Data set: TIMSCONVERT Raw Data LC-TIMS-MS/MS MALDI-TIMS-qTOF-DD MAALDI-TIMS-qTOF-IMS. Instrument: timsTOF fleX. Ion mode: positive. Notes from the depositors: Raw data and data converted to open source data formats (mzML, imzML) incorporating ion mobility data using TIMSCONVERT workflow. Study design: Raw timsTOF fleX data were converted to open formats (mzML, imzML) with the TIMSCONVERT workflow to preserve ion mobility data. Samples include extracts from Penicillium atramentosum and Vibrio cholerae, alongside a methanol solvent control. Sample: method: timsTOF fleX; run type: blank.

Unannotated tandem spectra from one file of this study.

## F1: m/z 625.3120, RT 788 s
# Major, 20-100%
625.310 / 625.318
# Moderate, 5-20%
623.316
# Minor, 0-5%
228.131 / 557.143 / 623.387

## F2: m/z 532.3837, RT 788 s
# Major, 20-100%
121.066 / 425.209 / 515.365 / 516.377 / 532.385
# Moderate, 5-20%
137.021 / 321.252 / 322.247 / 331.164 / 515.225

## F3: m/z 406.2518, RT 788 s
# Major, 20-100%
406.252 / 406.255
# Moderate, 5-20%
119.087 / 196.114 / 196.116 / 198.120
# Minor, 0-5%
119.088 / 134.104 / 196.103 / 197.116

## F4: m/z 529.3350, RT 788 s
# Major, 20-100%
529.334 / 529.341
# Moderate, 5-20%
101.060 / 109.073 / 121.106 / 127.037 / 137.098 / 149.022 / 527.387
# Minor, 0-5%
400.156

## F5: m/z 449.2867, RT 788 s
# Major, 20-100%
449.286 / 449.289 / 449.293
# Moderate, 5-20%
98.037 / 111.044 / 112.051 / 142.064 / 143.034 / 335.124
# Minor, 0-5%
142.943

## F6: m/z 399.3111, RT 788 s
# Major, 20-100%
399.310 / 399.313 / 399.316
# Moderate, 5-20%
192.105 / 231.079 / 271.167 / 321.309 / 359.119 / 377.161 / 383.287

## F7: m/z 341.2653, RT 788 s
# Major, 20-100%
341.265 / 341.268
# Moderate, 5-20%
108.092 / 301.216 / 341.262

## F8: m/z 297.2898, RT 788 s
# Major, 20-100%
254.287 / 255.291 / 297.290 / 297.293
# Moderate, 5-20%
214.257

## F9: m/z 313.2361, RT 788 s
# Major, 20-100%
313.233 / 313.236 / 313.239
# Minor, 0-5%
183.001 / 200.241

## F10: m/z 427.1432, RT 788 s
# Major, 20-100%
427.141 / 427.144 / 427.147
# Moderate, 5-20%
107.968 / 107.972 / 136.960 / 159.027 / 164.926 / 216.944 / 232.898

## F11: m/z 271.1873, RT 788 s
# Major, 20-100%
134.999 / 135.094 / 241.116 / 271.190
# Moderate, 5-20%
271.188

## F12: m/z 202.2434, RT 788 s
# Major, 20-100%
116.146 / 117.147 / 202.247
# Moderate, 5-20%
115.138

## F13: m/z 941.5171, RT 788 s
# Major, 20-100%
941.523
# Moderate, 5-20%
200.136 / 312.915 / 469.817 / 744.373 / 862.273 / 863.754 / 875.638 / 939.517

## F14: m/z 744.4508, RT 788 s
# Major, 20-100%
105.070 / 105.072 / 106.075 / 121.068 / 133.087 / 133.089 / 185.119 / 727.428 / 744.446 / 744.459

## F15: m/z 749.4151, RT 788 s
# Major, 20-100%
191.105 / 425.164 / 582.335 / 683.133 / 689.325 / 749.409 / 749.422

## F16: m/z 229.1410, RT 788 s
# Major, 20-100%
229.140 / 229.142 / 229.144 / 229.147
# Moderate, 5-20%
229.152 / 229.156

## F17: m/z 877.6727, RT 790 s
# Major, 20-100%
217.109 / 217.116 / 877.668 / 877.673 / 877.678
# Moderate, 5-20%
123.117 / 199.135 / 233.190 / 269.263 / 494.349

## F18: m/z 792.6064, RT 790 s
# Major, 20-100%
130.159 / 130.161 / 130.163
# Moderate, 5-20%
128.144 / 128.148 / 130.164 / 130.166 / 131.160 / 131.165 / 792.612

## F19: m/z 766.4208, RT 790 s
# Major, 20-100%
723.393 / 723.410 / 724.400 / 724.422 / 725.396 / 725.404 / 725.413 / 726.405 / 766.419 / 766.428

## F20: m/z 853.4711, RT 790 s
# Major, 20-100%
853.465 / 853.474 / 853.484
# Moderate, 5-20%
365.257 / 401.197 / 715.073 / 761.309 / 845.566 / 851.366 / 851.463

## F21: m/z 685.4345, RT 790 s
# Major, 20-100%
685.435 / 685.439 / 685.443
# Moderate, 5-20%
154.086 / 683.517
# Minor, 0-5%
666.458

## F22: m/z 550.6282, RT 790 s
# Major, 20-100%
550.628 / 550.631 / 550.635 / 550.639
# Minor, 0-5%
550.420 / 550.602 / 550.683

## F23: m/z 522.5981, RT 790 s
# Major, 20-100%
522.600 / 522.608
# Moderate, 5-20%
522.647
# Minor, 0-5%
522.239

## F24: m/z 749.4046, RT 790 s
# Major, 20-100%
749.413
# Moderate, 5-20%
401.153 / 491.147 / 587.337 / 747.416 / 747.433
# Minor, 0-5%
455.309 / 546.165 / 617.236 / 641.385

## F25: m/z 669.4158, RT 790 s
# Major, 20-100%
101.060 / 101.061 / 101.063 / 121.064 / 173.123 / 669.407 / 669.411 / 669.415 / 669.419 / 669.423

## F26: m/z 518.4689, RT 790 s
# Major, 20-100%
518.469 / 518.472
# Moderate, 5-20%
154.123 / 198.149 / 211.185 / 211.187 / 236.064 / 363.251 / 457.483 / 518.461

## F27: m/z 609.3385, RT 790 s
# Major, 20-100%
609.339 / 609.342 / 609.346
# Minor, 0-5%
609.370 / 609.374

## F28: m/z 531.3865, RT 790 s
# Major, 20-100%
531.387 / 531.390 / 531.394
# Moderate, 5-20%
121.066 / 217.174 / 321.244 / 362.267 / 366.272 / 403.229 / 531.383

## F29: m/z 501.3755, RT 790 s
# Major, 20-100%
101.072 / 102.128 / 367.192 / 501.376
# Moderate, 5-20%
103.095 / 105.111 / 130.159 / 147.086 / 415.280 / 485.350

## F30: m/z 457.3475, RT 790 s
# Major, 20-100%
371.167 / 457.347 / 457.351 / 457.354
# Moderate, 5-20%
151.150 / 315.177 / 323.260 / 373.170 / 399.190 / 442.326

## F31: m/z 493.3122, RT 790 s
# Major, 20-100%
493.310 / 493.313 / 493.317
# Moderate, 5-20%
111.044 / 171.068 / 243.118 / 357.157

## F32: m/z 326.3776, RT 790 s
# Major, 20-100%
326.376 / 326.379 / 326.382 / 326.385
# Minor, 0-5%
326.239 / 326.810

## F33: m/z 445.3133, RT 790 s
# Major, 20-100%
445.312 / 445.316 / 445.319
# Moderate, 5-20%
445.309
# Minor, 0-5%
345.252 / 362.081 / 378.208 / 404.025 / 411.191 / 443.297

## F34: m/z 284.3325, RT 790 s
# Major, 20-100%
284.331 / 284.334 / 284.337
# Minor, 0-5%
173.181

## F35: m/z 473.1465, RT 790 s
# Major, 20-100%
135.004 / 270.979 / 473.142 / 473.145 / 473.149 / 473.152
# Moderate, 5-20%
144.043 / 270.977 / 270.982 / 471.174

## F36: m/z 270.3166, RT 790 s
# Major, 20-100%
270.317 / 270.319
# Minor, 0-5%
186.222 / 186.224

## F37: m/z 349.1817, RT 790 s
# Major, 20-100%
349.181 / 349.183 / 349.186
# Moderate, 5-20%
95.050 / 213.012 / 263.132 / 317.063 / 319.128 / 331.101
# Minor, 0-5%
243.120

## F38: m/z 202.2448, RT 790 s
# Major, 20-100%
116.144 / 117.149 / 202.247
# Moderate, 5-20%
118.154

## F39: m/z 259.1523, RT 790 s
# Major, 20-100%
259.153
# Moderate, 5-20%
154.966 / 219.039 / 259.156

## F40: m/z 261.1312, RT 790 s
# Major, 20-100%
261.131 / 261.133 / 261.136
# Moderate, 5-20%
261.126 / 261.141

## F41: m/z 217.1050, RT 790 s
# Major, 20-100%
217.107
# Moderate, 5-20%
217.112

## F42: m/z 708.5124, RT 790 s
# Major, 20-100%
95.087 / 102.130 / 663.455 / 708.513
# Moderate, 5-20%
664.473

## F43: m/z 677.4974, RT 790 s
# Major, 20-100%
675.451 / 675.484 / 675.521 / 675.579 / 677.490
# Moderate, 5-20%
287.085

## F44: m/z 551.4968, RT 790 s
# Major, 20-100%
536.458 / 551.496 / 551.499 / 551.503
# Moderate, 5-20%
283.179 / 313.186 / 415.371 / 509.391 / 533.326 / 535.460

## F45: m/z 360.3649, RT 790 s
# Major, 20-100%
360.360 / 360.363 / 360.366 / 360.372
# Moderate, 5-20%
360.003 / 360.339

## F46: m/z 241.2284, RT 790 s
# Major, 20-100%
97.102 / 125.140 / 198.224 / 199.227 / 224.208 / 241.232

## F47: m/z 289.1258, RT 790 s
# Major, 20-100%
289.124 / 289.126
# Moderate, 5-20%
99.081 / 289.129

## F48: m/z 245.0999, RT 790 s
# Major, 20-100%
155.033 / 245.098 / 245.100 / 245.103
# Moderate, 5-20%
203.981

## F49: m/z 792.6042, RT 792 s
# Major, 20-100%
130.159 / 130.161 / 130.163
# Moderate, 5-20%
129.105 / 130.157 / 131.165 / 792.599
# Minor, 0-5%
128.142 / 128.148 / 131.167

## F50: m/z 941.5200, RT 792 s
# Major, 20-100%
939.739 / 941.518 / 941.528
# Moderate, 5-20%
271.177 / 455.868 / 573.427 / 872.083 / 939.517
# Minor, 0-5%
923.557

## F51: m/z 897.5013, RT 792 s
# Major, 20-100%
897.489 / 897.498 / 897.503 / 897.512
# Moderate, 5-20%
149.090 / 481.258 / 893.549 / 893.554 / 897.493 / 897.508

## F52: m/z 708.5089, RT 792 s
# Major, 20-100%
663.459 / 708.513
# Moderate, 5-20%
102.130 / 124.091 / 154.063 / 607.397 / 649.466 / 664.461 / 664.506 / 706.555

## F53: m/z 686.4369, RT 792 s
# Major, 20-100%
102.130 / 686.437
# Moderate, 5-20%
101.071 / 103.132 / 113.097 / 199.135 / 325.324 / 592.553 / 620.503 / 684.467

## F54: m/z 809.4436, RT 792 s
# Major, 20-100%
809.438 / 809.442 / 809.447 / 809.451
# Moderate, 5-20%
132.987 / 550.231 / 609.339 / 676.039
# Minor, 0-5%
607.331 / 807.515

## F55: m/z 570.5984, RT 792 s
# Major, 20-100%
570.596 / 570.600 / 570.603
# Moderate, 5-20%
570.592
# Minor, 0-5%
570.113

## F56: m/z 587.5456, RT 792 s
# Major, 20-100%
587.548
# Moderate, 5-20%
103.078 / 130.157 / 130.161 / 531.379
# Minor, 0-5%
200.238 / 555.280

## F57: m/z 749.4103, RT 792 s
# Major, 20-100%
749.400 / 749.404 / 749.409 / 749.413 / 749.417
# Moderate, 5-20%
165.094 / 199.097 / 624.062 / 747.381 / 747.459

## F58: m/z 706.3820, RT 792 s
# Major, 20-100%
216.925 / 430.911 / 537.271 / 570.139 / 704.368 / 706.382 / 706.391

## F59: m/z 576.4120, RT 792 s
# Major, 20-100%
133.087 / 576.416
# Moderate, 5-20%
136.121 / 158.963 / 177.132 / 439.154 / 559.384 / 559.395 / 560.386 / 560.393

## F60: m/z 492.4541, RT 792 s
# Major, 20-100%
492.450 / 492.454 / 492.457 / 492.461
# Moderate, 5-20%
130.161 / 198.151 / 198.173 / 211.189 / 404.321

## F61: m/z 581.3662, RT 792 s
# Major, 20-100%
581.359 / 581.370
# Moderate, 5-20%
105.074 / 199.097 / 579.349
# Minor, 0-5%
112.051 / 142.064 / 371.164 / 516.244 / 579.410

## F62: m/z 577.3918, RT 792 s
# Major, 20-100%
577.392 / 577.396 / 577.399
# Moderate, 5-20%
107.051 / 441.134 / 543.373
# Minor, 0-5%
109.103 / 121.064 / 517.339

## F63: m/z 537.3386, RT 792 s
# Major, 20-100%
537.341 / 537.345
# Moderate, 5-20%
105.072 / 111.043 / 127.039
# Minor, 0-5%
131.165 / 139.074 / 315.191 / 331.196

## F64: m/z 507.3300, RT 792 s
# Major, 20-100%
232.906 / 427.301 / 435.157 / 507.328 / 507.331
# Moderate, 5-20%
401.140 / 507.324

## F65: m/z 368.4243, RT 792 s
# Major, 20-100%
368.429
# Moderate, 5-20%
130.123

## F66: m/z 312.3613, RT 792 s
# Major, 20-100%
312.364 / 312.370
# Moderate, 5-20%
312.361 / 312.367
# Minor, 0-5%
312.191 / 312.333

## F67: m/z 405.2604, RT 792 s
# Major, 20-100%
405.262 / 405.265
# Moderate, 5-20%
119.059 / 405.259
# Minor, 0-5%
112.051 / 119.138 / 128.146 / 129.020 / 142.059

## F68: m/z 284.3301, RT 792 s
# Major, 20-100%
284.334
# Minor, 0-5%
284.153 / 284.297 / 284.302

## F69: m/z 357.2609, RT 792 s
# Major, 20-100%
357.262 / 357.265
# Minor, 0-5%
106.069 / 119.074 / 312.124

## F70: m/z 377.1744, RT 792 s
# Major, 20-100%
377.177 / 377.180
# Moderate, 5-20%
118.051 / 173.021 / 184.893 / 190.049 / 197.991 / 219.006 / 311.014 / 319.176

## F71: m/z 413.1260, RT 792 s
# Major, 20-100%
98.915 / 107.968 / 114.030 / 413.122 / 413.126 / 413.129 / 413.132
# Moderate, 5-20%
107.972 / 135.003 / 216.923

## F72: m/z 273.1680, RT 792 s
# Major, 20-100%
273.169 / 273.172
# Moderate, 5-20%
272.167 / 273.135 / 273.192
# Minor, 0-5%
272.146 / 272.164 / 273.098 / 273.208

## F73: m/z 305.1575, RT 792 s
# Major, 20-100%
305.153 / 305.159 / 305.161 / 305.164
# Minor, 0-5%
305.078 / 305.233

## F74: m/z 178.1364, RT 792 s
# Major, 20-100%
108.069 / 108.080 / 178.134 / 178.136 / 178.138 / 178.140
# Moderate, 5-20%
106.067 / 118.064 / 135.091 / 135.096

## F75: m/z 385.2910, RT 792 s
# Major, 20-100%
317.215 / 385.294
# Moderate, 5-20%
333.278 / 368.286

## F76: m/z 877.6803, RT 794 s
# Major, 20-100%
270.314 / 270.317 / 877.673 / 877.678
# Moderate, 5-20%
215.123 / 216.925 / 270.324 / 273.169 / 843.587 / 877.687

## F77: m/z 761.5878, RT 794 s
# Major, 20-100%
723.393 / 723.405 / 761.584 / 761.597
# Moderate, 5-20%
100.076 / 101.071 / 102.095 / 102.130 / 177.104 / 431.223

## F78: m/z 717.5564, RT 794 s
# Major, 20-100%
717.560 / 717.565
# Moderate, 5-20%
109.045 / 112.114 / 130.159 / 130.164 / 131.165 / 155.110 / 327.265 / 629.367

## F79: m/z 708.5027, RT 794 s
# Major, 20-100%
101.071 / 101.074 / 102.092 / 102.130 / 103.131
# Moderate, 5-20%
104.109

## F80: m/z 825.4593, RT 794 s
# Major, 20-100%
825.459 / 825.464
# Moderate, 5-20%
121.069 / 150.018 / 200.136 / 419.167 / 423.204 / 698.454 / 755.356 / 823.449

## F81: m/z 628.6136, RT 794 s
# Major, 20-100%
628.606 / 628.614 / 628.622
# Moderate, 5-20%
98.059 / 316.292 / 609.397 / 626.603 / 626.667

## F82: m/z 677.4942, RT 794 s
# Major, 20-100%
677.498
# Moderate, 5-20%
95.099 / 146.986 / 200.236 / 244.267 / 309.133 / 321.144 / 492.341 / 675.459 / 675.513

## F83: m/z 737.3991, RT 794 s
# Major, 20-100%
139.074 / 199.104 / 671.518 / 737.392 / 737.396 / 737.401 / 737.405 / 737.409
# Moderate, 5-20%
603.331 / 735.505

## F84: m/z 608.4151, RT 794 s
# Major, 20-100%
608.410 / 608.418 / 608.422
# Moderate, 5-20%
199.171

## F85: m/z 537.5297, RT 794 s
# Major, 20-100%
281.296 / 537.535
# Moderate, 5-20%
283.282 / 299.307 / 520.529

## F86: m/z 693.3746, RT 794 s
# Major, 20-100%
142.062 / 693.368 / 693.372 / 693.381 / 693.385
# Moderate, 5-20%
111.041 / 127.039 / 155.069 / 170.096 / 693.377

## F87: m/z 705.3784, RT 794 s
# Major, 20-100%
705.370 / 705.379 / 705.383 / 705.387
# Moderate, 5-20%
95.050 / 134.092 / 150.070 / 157.088 / 605.390 / 700.427

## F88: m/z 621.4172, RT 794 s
# Major, 20-100%
133.089 / 621.416 / 621.420 / 621.424
# Moderate, 5-20%
121.068 / 121.069 / 133.092 / 216.921 / 217.126 / 619.452

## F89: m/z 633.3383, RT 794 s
# Major, 20-100%
633.338 / 633.342 / 633.346
# Moderate, 5-20%
98.040 / 142.061 / 142.062 / 272.159 / 602.143
# Minor, 0-5%
617.377 / 631.339

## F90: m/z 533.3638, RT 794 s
# Major, 20-100%
533.363 / 533.367 / 533.370
# Moderate, 5-20%
121.068 / 244.023 / 467.224
# Minor, 0-5%
397.127 / 451.170 / 487.183 / 531.398

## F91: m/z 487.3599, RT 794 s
# Major, 20-100%
487.358 / 487.361 / 487.365
# Moderate, 5-20%
118.078 / 121.064 / 149.098 / 277.217 / 424.268 / 471.325 / 487.354

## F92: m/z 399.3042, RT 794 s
# Major, 20-100%
145.102 / 209.121 / 240.155 / 271.154 / 301.073 / 318.282 / 343.226 / 357.148 / 359.128 / 384.284

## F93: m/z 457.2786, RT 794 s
# Major, 20-100%
457.273 / 457.280
# Moderate, 5-20%
101.060 / 162.016 / 315.203 / 385.189 / 455.339

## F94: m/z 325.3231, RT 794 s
# Major, 20-100%
141.103 / 157.134 / 200.241 / 212.134 / 254.297 / 282.326 / 284.294 / 325.321 / 325.324 / 325.326

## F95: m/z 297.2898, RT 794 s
# Major, 20-100%
99.118 / 111.116 / 111.121 / 184.202 / 186.226 / 187.230 / 254.284 / 256.266 / 297.287 / 297.293

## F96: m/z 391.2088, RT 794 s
# Major, 20-100%
391.207 / 391.210 / 391.214
# Moderate, 5-20%
164.006 / 287.158 / 323.045 / 323.047 / 324.042 / 359.095 / 391.204

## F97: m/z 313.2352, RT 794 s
# Major, 20-100%
313.239
# Minor, 0-5%
241.089 / 272.151

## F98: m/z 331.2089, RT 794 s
# Major, 20-100%
331.210 / 331.213
# Moderate, 5-20%
105.072 / 121.102 / 187.033 / 217.046 / 262.927 / 272.981 / 302.105
# Minor, 0-5%
271.052

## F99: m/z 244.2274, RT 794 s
# Major, 20-100%
144.085 / 145.086 / 146.097 / 158.096 / 172.114 / 198.222 / 244.228
# Moderate, 5-20%
159.103 / 172.105 / 173.123

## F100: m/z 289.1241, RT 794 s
# Major, 20-100%
289.124 / 289.126
# Moderate, 5-20%
259.117
# Minor, 0-5%
177.068
